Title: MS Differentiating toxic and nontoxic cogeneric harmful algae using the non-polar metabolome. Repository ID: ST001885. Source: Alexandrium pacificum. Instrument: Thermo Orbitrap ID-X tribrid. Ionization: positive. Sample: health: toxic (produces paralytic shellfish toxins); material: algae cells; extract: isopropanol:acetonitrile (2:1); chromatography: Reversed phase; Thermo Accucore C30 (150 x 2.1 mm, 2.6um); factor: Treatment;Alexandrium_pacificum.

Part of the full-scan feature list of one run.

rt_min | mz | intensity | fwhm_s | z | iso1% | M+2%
2.41 | 1359.072 | 4.6e5 | 3 | - | - | -
2.41 | 815.526 | 4.6e5 | 3 | 1 | 61 | -
2.41 | 687.418 | 4.4e5 | 3 | - | - | -
2.41 | 575.428 | 4.0e5 | 4 | - | - | -
2.41 | 669.548 | 3.9e5 | 4 | - | - | -
2.41 | 477.298 | 3.8e5 | 3 | - | - | -
2.41 | 1021.806 | 3.7e5 | 3 | - | - | -
2.41 | 703.588 | 3.3e6 | 3 | - | - | -
2.41 | 679.418 | 2.4e6 | 3 | 1 | 39 | 9
2.41 | 406.329 | 2.4e6 | 4 | 1 | 25 | -
2.41 | 374.307 | 2.3e6 | 2 | 1 | 24 | 29
2.41 | 331.284 | 2.2e6 | 3 | 1 | 18 | -
2.41 | 712.515 | 2.0e6 | 4 | - | - | -
2.41 | 313.274 | 1.8e6 | 3 | 1 | 21 | -
2.41 | 626.484 | 9.9e5 | 3 | 1 | 38 | -
2.41 | 479.334 | 8.5e5 | 3 | - | - | -
2.41 | 707.503 | 7.6e5 | 3 | 1 | 48 | -
2.41 | 413.324 | 7.1e5 | 2 | - | - | -
2.41 | 784.578 | 7.0e5 | 3 | 1 | 40 | -
2.41 | 846.536 | 5.9e5 | 4 | 1 | 52 | -
2.41 | 864.583 | 5.9e5 | 4 | 1 | 60 | -
2.41 | 631.439 | 5.7e5 | 3 | - | - | -
2.41 | 373.311 | 5.6e5 | 4 | - | - | -
2.41 | 447.344 | 5.6e5 | 4 | - | - | -
2.41 | 832.593 | 5.5e5 | 3 | - | - | -
2.41 | 519.402 | 5.4e5 | 2 | - | - | -
2.41 | 411.431 | 4.8e5 | 2 | - | - | -
2.41 | 643.393 | 4.6e5 | 3 | - | - | -
2.41 | 451.378 | 4.6e5 | 3 | - | - | -
2.41 | 531.402 | 4.5e5 | 3 | - | - | -
2.41 | 545.418 | 4.2e5 | 3 | - | - | -
2.41 | 1029.792 | 4.1e5 | 3 | 1 | 66 | -
2.41 | 559.433 | 4.1e5 | 3 | - | - | -
2.41 | 1043.788 | 4.1e5 | 3 | 1 | 77 | -
2.41 | 173.448 | 3.9e5 | 7 | - | - | -
2.41 | 339.345 | 3.8e5 | 7 | - | - | -
2.42 | 674.463 | 2.0e6 | 3 | 1 | 57 | 14
2.42 | 918.609 | 1.5e6 | 7 | - | - | -
2.42 | 587.413 | 5.7e5 | 3 | - | - | -
2.42 | 1382.053 | 5.2e5 | 3 | 1 | 57 | -
